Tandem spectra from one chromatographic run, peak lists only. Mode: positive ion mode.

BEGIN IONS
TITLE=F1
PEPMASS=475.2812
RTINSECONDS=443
119.0519 12
201.1602 11
245.0577 10
251.0409 46
268.1252 15
307.1073 100
307.2530 15
308.1094 34
363.1734 56
364.1744 28
415.2331 13
419.2320 55
420.2350 46
472.3430 14
END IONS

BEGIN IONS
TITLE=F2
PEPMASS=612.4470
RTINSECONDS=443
103.0775 4
147.1014 3
255.2309 100
256.2347 12
END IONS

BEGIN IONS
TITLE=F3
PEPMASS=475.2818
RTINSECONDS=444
109.0648 18
233.0414 25
251.0466 100
252.0468 31
270.0619 21
272.8428 18
307.1115 63
339.0974 20
349.7173 19
363.1750 57
364.1728 68
392.8394 20
419.2383 98
420.2381 63
END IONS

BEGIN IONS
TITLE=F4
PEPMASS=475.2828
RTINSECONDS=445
93.0741 14
109.1038 11
175.0140 13
251.0484 48
258.9580 13
307.1078 59
307.1448 11
363.1713 100
364.1772 18
364.2130 12
419.1793 11
419.2327 67
420.2391 13
473.3199 11
END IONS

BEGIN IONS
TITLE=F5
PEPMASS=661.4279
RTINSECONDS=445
163.0757 33
289.9067 37
311.2944 100
368.8696 49
492.3260 42
493.1885 35
511.3337 37
598.8793 40
616.9940 36
617.3052 45
626.3848 61
653.9229 50
654.3432 35
659.4622 55
END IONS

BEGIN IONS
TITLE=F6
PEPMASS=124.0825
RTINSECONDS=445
106.0208 100
END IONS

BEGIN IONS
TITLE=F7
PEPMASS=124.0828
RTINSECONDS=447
123.0908 21
124.0383 16
124.0856 100
END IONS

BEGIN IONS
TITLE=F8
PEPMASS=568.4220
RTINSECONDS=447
103.0751 5
191.1288 2
255.2311 100
256.2347 17
257.2392 4
387.3151 3
END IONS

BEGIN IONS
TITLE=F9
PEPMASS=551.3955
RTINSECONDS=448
99.0778 9
103.0745 11
117.0869 6
177.1181 8
185.8873 7
219.1108 7
255.2310 100
256.2363 31
296.1479 7
311.2991 7
443.2792 8
507.3509 6
527.9957 8
532.6786 7
END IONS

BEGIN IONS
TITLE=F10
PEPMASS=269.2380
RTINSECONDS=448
85.0987 33
97.0986 34
107.0857 53
121.1109 41
126.9745 45
163.1457 44
198.1088 34
203.8909 46
209.1935 100
209.2360 36
233.2259 81
234.2230 34
238.9108 42
251.2359 73
END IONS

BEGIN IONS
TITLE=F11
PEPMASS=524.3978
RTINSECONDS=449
255.2302 100
256.2351 17
507.3838 3
END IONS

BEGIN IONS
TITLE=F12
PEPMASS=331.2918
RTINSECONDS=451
97.1011 20
111.1146 54
197.0739 48
218.1459 46
225.0812 37
234.8285 40
268.2857 45
297.1475 57
308.9007 45
309.8705 31
311.2650 39
313.2855 100
329.1017 41
329.1863 30
END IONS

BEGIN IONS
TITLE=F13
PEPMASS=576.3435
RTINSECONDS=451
201.0344 65
241.0778 48
309.2746 58
311.2837 60
312.3192 49
312.3795 47
325.2079 60
401.1995 66
530.9849 47
540.9971 69
573.3810 74
573.4088 71
573.4450 90
574.4051 100
END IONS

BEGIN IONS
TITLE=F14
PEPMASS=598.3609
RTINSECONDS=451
95.0843 67
133.0846 74
194.0643 72
277.0646 99
303.0862 67
311.3087 89
326.2549 67
334.2753 63
410.7316 87
428.8394 67
484.2150 86
578.3792 63
587.8990 62
595.8554 100
END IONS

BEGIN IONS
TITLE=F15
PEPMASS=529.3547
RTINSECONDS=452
89.0582 42
111.0804 31
153.0886 31
210.1075 52
311.2957 35
344.8087 42
415.2961 36
423.2423 46
430.7339 38
460.2518 31
470.3464 32
484.7279 31
508.8530 31
527.4156 100
END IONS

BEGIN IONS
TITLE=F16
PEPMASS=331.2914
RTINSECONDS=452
79.0184 72
107.9662 45
117.0713 87
121.0594 48
131.0917 70
131.1164 100
147.0849 53
149.0597 58
228.0349 54
313.2072 58
313.3224 58
315.2299 100
326.2426 61
329.2145 60
END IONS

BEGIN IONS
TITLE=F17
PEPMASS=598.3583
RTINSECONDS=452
119.0825 87
165.0880 74
177.1090 77
219.1088 89
235.1516 93
254.8324 74
315.7811 79
325.8863 78
341.2056 87
456.9713 76
548.7042 92
580.4879 88
595.3900 100
595.8960 74
END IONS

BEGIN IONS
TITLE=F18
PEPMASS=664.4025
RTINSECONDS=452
136.0563 30
145.0897 22
234.0650 24
281.2473 30
309.2117 22
311.2897 100
361.1669 24
370.2845 23
598.8976 23
661.4331 23
661.4827 52
662.4548 37
662.4787 36
662.5240 27
END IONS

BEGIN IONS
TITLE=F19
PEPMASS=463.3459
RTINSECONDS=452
127.0776 4
160.0874 3
191.1306 3
205.1581 3
255.1963 4
255.2308 100
256.2326 34
257.2326 4
299.2597 4
321.1913 3
336.9026 4
438.2358 3
461.3094 5
461.3504 4
END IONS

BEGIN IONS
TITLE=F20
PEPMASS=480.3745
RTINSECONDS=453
103.0763 3
127.1470 3
147.0976 7
164.1107 3
191.1853 3
255.2308 100
256.2356 18
257.2397 3
270.1531 3
386.3418 3
400.3037 3
425.1830 3
452.2705 3
478.3155 3
END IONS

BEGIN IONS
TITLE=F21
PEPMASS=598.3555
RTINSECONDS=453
89.0594 27
175.1376 32
201.1620 36
221.1380 33
245.1381 28
311.2914 100
320.7401 29
326.2757 29
347.1988 32
349.1988 26
385.2350 28
538.2920 26
595.3773 34
595.4595 36
END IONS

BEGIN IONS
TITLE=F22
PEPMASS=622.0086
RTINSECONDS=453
189.0424 17
223.1604 19
227.1173 17
231.0768 15
243.9858 20
275.9265 14
277.0671 17
313.2696 16
329.9615 14
357.1259 16
391.9703 14
393.9792 24
526.7689 14
620.3908 100
END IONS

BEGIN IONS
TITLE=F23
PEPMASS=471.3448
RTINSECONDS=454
132.0991 55
209.1471 69
215.0925 56
277.1004 58
295.1667 97
375.0597 80
395.1267 59
422.7858 76
431.0009 71
437.1448 82
452.0022 100
454.2203 62
469.2467 75
469.3220 64
END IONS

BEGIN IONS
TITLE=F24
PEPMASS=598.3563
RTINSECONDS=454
89.0607 20
117.0911 17
167.1035 18
199.1479 22
211.1324 19
255.1761 24
261.0627 15
270.1923 24
283.2639 22
311.2966 100
337.1938 16
437.2400 19
470.8896 14
595.4191 30
END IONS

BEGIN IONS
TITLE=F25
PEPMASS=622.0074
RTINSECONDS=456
93.0686 33
113.0596 43
255.2392 33
289.9410 32
298.8716 30
332.8206 31
377.0103 30
435.3291 30
465.2524 32
535.1271 33
539.9941 47
607.4424 35
618.4543 50
620.3971 100
END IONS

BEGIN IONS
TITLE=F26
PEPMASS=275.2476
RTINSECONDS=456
84.9580 7
97.0640 12
97.1003 8
103.0742 6
139.1100 5
199.1645 6
239.2250 7
256.2685 6
257.0060 6
257.2481 100
258.2567 8
END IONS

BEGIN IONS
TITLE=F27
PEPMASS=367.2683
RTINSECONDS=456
95.0378 40
200.0196 77
304.8233 35
313.1992 64
317.0895 88
331.2040 52
332.1677 67
332.2056 100
349.3426 18
363.7980 19
365.1280 56
END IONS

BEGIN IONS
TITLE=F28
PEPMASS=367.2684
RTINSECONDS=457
94.0742 87
111.0788 100
118.1487 15
175.0248 52
191.0134 11
301.2176 40
320.8389 14
323.2743 31
331.2209 50
334.2281 39
349.3191 69
351.3207 55
356.2040 55
365.2635 71
END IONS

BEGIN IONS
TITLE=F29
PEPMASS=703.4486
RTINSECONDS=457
205.1429 22
216.9877 34
238.1696 26
331.1581 24
375.2188 25
383.2443 23
419.3405 23
437.3232 30
560.3171 23
574.3605 30
657.2155 33
680.1277 26
685.4640 23
701.4865 100
END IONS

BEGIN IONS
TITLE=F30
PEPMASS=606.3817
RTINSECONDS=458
87.0415 46
144.9908 42
237.1153 49
301.2104 44
311.2285 54
330.1994 46
357.3381 58
444.3006 60
569.3244 47
570.2857 52
587.4274 44
603.9136 59
604.3769 65
604.4210 100
END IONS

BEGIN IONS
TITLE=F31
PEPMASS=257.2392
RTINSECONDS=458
89.0576 100
101.0635 41
103.0736 48
113.1331 46
117.0885 68
135.0982 35
149.1366 39
167.1469 43
171.9795 31
178.1516 40
233.8992 43
233.9409 34
END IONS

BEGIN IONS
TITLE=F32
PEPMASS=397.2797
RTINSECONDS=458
125.0545 68
145.0166 64
175.0076 98
190.9947 47
243.2038 53
303.1238 54
343.2568 46
349.1830 47
351.1851 36
351.3139 43
367.2009 100
370.8347 51
374.2056 60
395.3094 36
END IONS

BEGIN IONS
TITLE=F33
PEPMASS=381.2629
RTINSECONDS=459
186.9999 18
191.0002 78
358.1913 72
361.3175 100
END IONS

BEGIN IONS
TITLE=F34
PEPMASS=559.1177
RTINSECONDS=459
109.0995 58
133.0829 94
163.0323 60
199.1139 46
201.1208 44
211.0984 38
221.1267 39
305.1917 60
331.1857 41
337.1855 46
373.0996 46
390.8646 39
548.8793 54
557.3973 100
END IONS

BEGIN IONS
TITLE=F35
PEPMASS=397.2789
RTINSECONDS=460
132.1065 66
174.0077 96
205.9113 84
296.2935 67
327.1070 25
331.1076 63
337.1572 57
353.1843 62
372.2156 100
377.1006 47
377.2970 32
380.9309 58
381.8448 59
395.3488 74
END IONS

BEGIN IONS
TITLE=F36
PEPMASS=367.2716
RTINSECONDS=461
107.0400 6
161.0009 7
211.1319 21
217.0694 17
217.9718 6
236.9841 8
253.0110 5
308.8922 17
313.1451 25
329.3137 17
365.0999 13
365.2582 100
365.3648 23
END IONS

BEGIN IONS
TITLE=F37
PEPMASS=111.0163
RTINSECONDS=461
86.9992 60
97.0149 82
101.0103 100
107.0141 63
END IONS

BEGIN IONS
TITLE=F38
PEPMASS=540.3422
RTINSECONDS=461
133.0852 100
265.2490 81
269.2525 55
313.2839 50
319.2235 47
363.2478 47
434.0902 46
483.3767 51
514.8096 53
516.0050 60
524.8292 53
537.3853 67
537.8779 49
538.3809 50
END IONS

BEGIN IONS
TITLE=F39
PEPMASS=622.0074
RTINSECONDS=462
85.0569 100
109.0995 64
162.0184 90
229.9492 82
245.9434 65
259.2054 77
287.9455 89
296.2377 56
354.9492 82
377.1224 77
411.3666 96
459.2857 59
475.9878 60
540.0102 96
END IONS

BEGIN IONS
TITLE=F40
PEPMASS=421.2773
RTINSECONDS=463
119.0843 100
165.0779 17
177.0223 65
179.1436 79
180.9069 17
191.0009 60
196.0901 35
241.0632 48
251.2460 16
251.2936 18
275.1609 50
341.1728 83
357.1903 50
419.2824 67
END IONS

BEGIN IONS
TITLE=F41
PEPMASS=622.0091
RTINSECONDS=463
170.9923 84
196.1290 53
221.1573 65
234.1416 54
263.2263 51
307.1860 62
311.9544 47
339.1808 54
481.3665 51
482.3691 66
483.4066 64
619.3736 90
619.4203 47
619.4624 100
END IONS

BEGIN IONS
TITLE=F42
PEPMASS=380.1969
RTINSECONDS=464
127.0713 15
139.1113 13
157.0181 12
171.0269 11
185.0099 12
191.0009 18
199.0306 11
210.0454 11
232.2098 13
245.0675 12
285.2804 13
339.1726 16
357.1943 100
358.1887 27
END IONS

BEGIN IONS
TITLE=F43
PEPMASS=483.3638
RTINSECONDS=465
101.0690 12
254.9140 12
283.2539 13
297.1853 13
350.2143 12
381.3270 11
395.2987 12
414.2411 10
441.1357 10
441.2885 15
465.3297 10
481.1937 20
481.2820 17
481.3535 100
END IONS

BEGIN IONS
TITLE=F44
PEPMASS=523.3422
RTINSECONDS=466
87.0797 72
99.0435 100
196.8602 48
210.0107 49
211.0868 73
247.0779 48
257.2528 90
273.2511 92
301.0914 56
311.2880 75
313.2599 48
476.1284 87
503.0025 45
521.3469 87
END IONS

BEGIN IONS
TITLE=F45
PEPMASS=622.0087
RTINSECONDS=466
189.0842 69
208.9657 91
210.9259 68
245.9307 82
258.8181 63
333.9573 65
393.9727 100
402.2690 68
416.9632 67
541.0018 81
588.5924 97
619.3792 96
619.4088 75
619.4872 77
END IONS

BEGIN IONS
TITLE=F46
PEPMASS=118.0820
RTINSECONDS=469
77.0720 15
118.0842 100
END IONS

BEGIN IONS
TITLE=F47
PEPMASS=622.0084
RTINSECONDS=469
109.1027 57
290.9245 89
332.9570 72
336.9600 62
339.2847 58
366.1954 83
393.3086 59
393.9707 67
401.3468 65
406.2438 77
533.3552 58
540.0089 100
559.3940 59
619.4266 72
END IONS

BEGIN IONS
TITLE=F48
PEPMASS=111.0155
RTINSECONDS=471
100.0117 100
END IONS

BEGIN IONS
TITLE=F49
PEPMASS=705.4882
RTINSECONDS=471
177.9600 70
185.0535 96
239.1489 62
248.9916 60
269.8416 100
288.9081 77
370.7997 88
445.2087 71
484.3741 80
552.2944 60
562.7346 79
590.4272 63
657.7471 67
703.4888 100
END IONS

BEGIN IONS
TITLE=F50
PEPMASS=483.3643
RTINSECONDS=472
205.0789 25
224.0804 20
238.8823 27
269.2392 33
288.1999 38
291.1876 22
303.0868 22
329.2429 41
342.2556 29
349.1382 24
349.2618 20
481.2600 35
481.3715 100
481.4332 26
END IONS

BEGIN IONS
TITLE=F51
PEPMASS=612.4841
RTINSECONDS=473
133.0857 27
161.0461 30
177.1176 30
189.1088 33
195.1366 36
255.9754 29
319.2277 26
371.2281 40
533.3192 32
543.2756 34
543.7066 26
595.3455 26
595.4763 100
609.4561 29
END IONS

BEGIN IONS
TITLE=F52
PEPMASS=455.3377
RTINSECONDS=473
96.0902 39
151.1479 47
161.0917 41
170.1273 37
185.1450 42
191.1792 72
227.1704 37
244.1846 37
293.2460 42
347.1486 36
353.2828 46
420.7099 35
439.3595 46
455.3385 100
END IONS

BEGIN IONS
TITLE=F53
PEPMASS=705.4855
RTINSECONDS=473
125.0930 70
191.1239 56
211.1658 57
351.1723 41
362.9656 56
391.3113 50
431.3062 46
434.3396 50
551.8586 48
645.0167 41
653.4253 45
685.5397 45
703.4335 55
703.4885 100
END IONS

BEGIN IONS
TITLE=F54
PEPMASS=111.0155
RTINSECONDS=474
88.0053 100
100.0650 46
106.0150 55
END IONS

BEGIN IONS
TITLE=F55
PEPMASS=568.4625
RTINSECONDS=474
117.0885 38
133.0814 71
161.1037 43
177.1085 56
210.9691 44
254.2403 44
256.2319 43
327.2086 40
381.2923 44
421.7732 39
436.2474 47
551.4485 100
552.4523 50
566.0849 36
END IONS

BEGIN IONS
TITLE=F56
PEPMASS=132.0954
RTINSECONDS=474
86.0968 100
117.9566 65
118.0167 30
128.9585 60
END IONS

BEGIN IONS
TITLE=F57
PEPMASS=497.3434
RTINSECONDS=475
166.0933 48
177.0362 53
189.0036 76
226.9497 55
275.2937 37
306.1996 41
341.6965 60
344.2301 48
417.3282 40
447.3274 46
479.3496 65
480.3446 52
495.3524 94
495.3755 100
END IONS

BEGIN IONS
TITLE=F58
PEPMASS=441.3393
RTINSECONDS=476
198.8408 20
205.1617 100
240.0298 21
287.8012 91
325.2734 46
360.8484 54
END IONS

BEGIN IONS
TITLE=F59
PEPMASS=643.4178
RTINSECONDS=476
135.1171 65
139.0738 66
172.1033 58
195.1366 73
229.1478 55
264.8091 71
273.1777 52
333.2212 64
363.2246 52
395.4766 76
485.4099 60
519.3669 58
568.7822 100
640.4575 52
END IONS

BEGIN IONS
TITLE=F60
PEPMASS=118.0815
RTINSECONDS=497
117.4451 12
118.0852 100
END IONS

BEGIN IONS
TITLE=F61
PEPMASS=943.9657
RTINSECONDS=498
299.1174 60
347.2009 87
408.9235 100
419.1265 50
464.7231 63
519.3932 63
659.3777 62
661.4086 52
743.4580 48
801.5309 48
845.0778 94
907.5878 48
928.8569 48
941.6900 50
END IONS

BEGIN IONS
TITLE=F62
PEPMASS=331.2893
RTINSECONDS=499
117.0700 62
178.1060 100
234.1639 46
273.9156 86
284.8156 79
327.2170 19
329.1892 87
329.2250 57
END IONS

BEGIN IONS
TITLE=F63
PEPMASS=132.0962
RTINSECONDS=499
86.1030 21
90.5044 24
91.5004 23
99.5093 100
100.5065 26
108.5171 39
109.5135 23
112.5171 19
114.3186 4
132.0992 19
END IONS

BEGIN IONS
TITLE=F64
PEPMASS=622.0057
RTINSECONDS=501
146.0016 100
183.1114 55
227.1509 49
227.9263 58
229.9165 60
271.1696 46
284.8149 48
335.1439 76
413.2668 74
465.3659 48
478.7802 52
575.3454 55
578.4482 47
619.4624 59
END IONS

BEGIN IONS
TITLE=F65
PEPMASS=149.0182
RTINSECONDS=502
79.9158 5
149.0206 100
END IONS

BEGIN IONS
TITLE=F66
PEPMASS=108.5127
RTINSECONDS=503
108.0807 100
108.5152 99
END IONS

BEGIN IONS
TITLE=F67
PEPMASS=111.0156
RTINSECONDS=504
109.0162 100
END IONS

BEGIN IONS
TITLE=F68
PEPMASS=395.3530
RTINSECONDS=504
95.0877 35
107.0826 100
133.0976 25
145.1028 52
157.1018 25
159.1163 84
175.1488 25
187.1478 27
241.1885 27
254.1936 21
311.2789 29
325.2678 29
334.1010 31
351.8589 24
END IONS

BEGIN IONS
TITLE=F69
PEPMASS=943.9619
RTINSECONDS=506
215.1589 54
275.0859 46
386.3121 55
465.1847 67
477.2840 60
568.7835 71
598.7031 47
644.3946 46
680.6010 47
709.6335 54
755.1686 58
801.5833 53
908.5413 100
942.2651 51
END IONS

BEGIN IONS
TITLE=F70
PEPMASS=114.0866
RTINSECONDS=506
96.0854 21
97.9016 5
114.0902 100
END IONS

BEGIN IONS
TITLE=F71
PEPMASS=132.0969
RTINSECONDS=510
86.0968 43
99.5102 82
99.9628 29
108.5170 28
130.1812 8
132.0963 100
END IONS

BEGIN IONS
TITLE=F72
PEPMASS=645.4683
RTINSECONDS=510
113.0909 37
209.1357 30
217.0717 33
246.1919 30
339.0986 30
408.7714 36
440.3263 38
444.3028 31
453.7296 27
464.7229 31
484.6785 26
609.5000 28
642.4402 23
643.4743 100
END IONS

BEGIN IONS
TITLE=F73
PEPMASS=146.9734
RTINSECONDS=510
92.9036 19
123.9616 100
END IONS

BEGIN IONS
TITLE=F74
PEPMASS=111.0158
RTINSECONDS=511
88.9988 58
92.9536 48
100.0092 100
109.0158 44
END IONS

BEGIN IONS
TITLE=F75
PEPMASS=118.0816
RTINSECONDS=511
117.0671 14
118.0852 100
END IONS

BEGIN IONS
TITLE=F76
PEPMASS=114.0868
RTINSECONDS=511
113.0693 6
114.0268 11
114.0553 11
114.0914 100
END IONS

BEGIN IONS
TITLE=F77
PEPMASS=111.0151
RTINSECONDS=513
100.9560 82
101.0099 100
106.0158 97
END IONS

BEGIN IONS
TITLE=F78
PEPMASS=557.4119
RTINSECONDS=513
87.0468 65
209.9469 12
231.1367 82
235.1635 30
255.1522 100
262.8455 50
301.0857 41
339.3334 33
343.8315 21
545.9866 15
554.4128 24
555.2710 42
555.3933 27
555.4338 53
END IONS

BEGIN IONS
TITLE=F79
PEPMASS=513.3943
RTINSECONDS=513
278.1446 98
314.9646 89
342.7635 86
404.7466 50
442.8640 100
493.6961 61
494.7663 34
511.2773 80
END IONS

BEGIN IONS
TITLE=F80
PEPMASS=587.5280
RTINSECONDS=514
101.0674 62
286.8415 76
287.1940 100
313.2733 80
352.7950 83
417.3248 82
421.3667 61
471.9822 74
491.3953 68
512.0491 89
524.2674 90
551.4360 66
584.4322 92
585.4605 61
END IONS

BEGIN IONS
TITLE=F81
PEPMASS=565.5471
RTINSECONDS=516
80.9465 14
127.1143 13
239.1740 11
282.2776 86
283.2828 21
299.3073 52
309.3205 24
310.3075 100
311.3198 22
323.0926 13
327.3311 14
355.3673 12
562.4680 16
563.4217 18
END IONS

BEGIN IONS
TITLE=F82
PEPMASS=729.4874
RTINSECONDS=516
126.0604 57
133.0859 44
227.1978 61
369.8070 64
431.2785 51
442.3400 42
468.3744 41
470.3265 49
513.3396 58
589.5714 59
613.0114 44
667.4146 42
694.6630 100
727.5333 54
END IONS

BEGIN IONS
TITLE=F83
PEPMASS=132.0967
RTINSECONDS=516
86.0963 18
114.0619 17
132.0998 100
END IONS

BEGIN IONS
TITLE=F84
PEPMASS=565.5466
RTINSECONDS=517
143.0841 16
255.2365 15
264.2120 15
281.2920 56
282.2785 100
283.2816 23
293.1787 19
299.3038 48
303.8170 19
309.3215 30
310.3130 100
311.3119 34
312.3176 20
327.3348 44
END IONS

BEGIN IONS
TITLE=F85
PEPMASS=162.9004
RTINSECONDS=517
110.0715 40
124.9629 100
162.9019 70
END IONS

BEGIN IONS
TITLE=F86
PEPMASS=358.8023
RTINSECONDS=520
150.0991 18
157.1027 18
171.0046 17
184.8875 39
190.9003 100
213.1243 17
269.0334 20
277.8872 4
309.8062 4
314.2034 6
341.2520 14
357.1863 30
357.2737 10
END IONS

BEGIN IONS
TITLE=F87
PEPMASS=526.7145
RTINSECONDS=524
97.0649 33
185.9096 39
187.9481 26
190.8949 100
208.9178 27
209.1042 35
282.1089 25
321.8104 30
342.7724 33
344.7663 26
466.6983 33
485.3576 29
487.6917 27
524.9899 40
END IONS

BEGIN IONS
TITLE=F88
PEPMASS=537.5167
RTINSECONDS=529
197.0866 10
215.9853 11
218.8503 11
281.2957 14
282.2775 100
283.2802 11
299.3026 19
300.0591 10
322.3141 12
365.1648 10
368.7510 14
381.1993 9
392.8661 10
535.3840 13
END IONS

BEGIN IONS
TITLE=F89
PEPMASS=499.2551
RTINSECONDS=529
162.9065 25
190.0591 23
190.8794 25
204.0783 24
212.0784 33
262.0040 21
284.8134 100
285.8210 25
357.1200 29
378.0753 24
407.2058 24
422.2374 20
464.8175 24
497.3680 42
END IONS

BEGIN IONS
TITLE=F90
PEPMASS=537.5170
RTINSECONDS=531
167.0410 3
240.8839 3
271.2689 3
281.2938 28
282.2806 100
283.2838 19
284.2802 7
299.3088 21
300.3163 10
470.2066 4
497.3761 3
520.5266 4
529.9828 4
535.3967 6
END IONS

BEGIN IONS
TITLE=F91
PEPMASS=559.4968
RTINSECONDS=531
156.0575 61
184.8882 47
190.8981 66
223.1040 59
250.1917 100
277.0469 45
342.7684 33
357.0706 53
391.3093 50
394.8813 46
395.1137 28
400.7315 58
466.7922 25
508.2201 31
END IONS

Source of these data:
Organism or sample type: Homo sapiens
Acquired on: maXis
Preparation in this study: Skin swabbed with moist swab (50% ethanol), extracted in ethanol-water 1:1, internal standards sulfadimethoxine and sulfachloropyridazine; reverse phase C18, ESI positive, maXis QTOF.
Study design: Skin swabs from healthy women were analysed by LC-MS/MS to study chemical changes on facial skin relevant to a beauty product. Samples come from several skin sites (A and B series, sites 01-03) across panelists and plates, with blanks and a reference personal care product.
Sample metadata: extract: ethanol-water 1:1; clinical group: healthy; material: facial skin swab; method: C18 reverse phase, ESI positive, maXis
Title: Shiseido skin samples
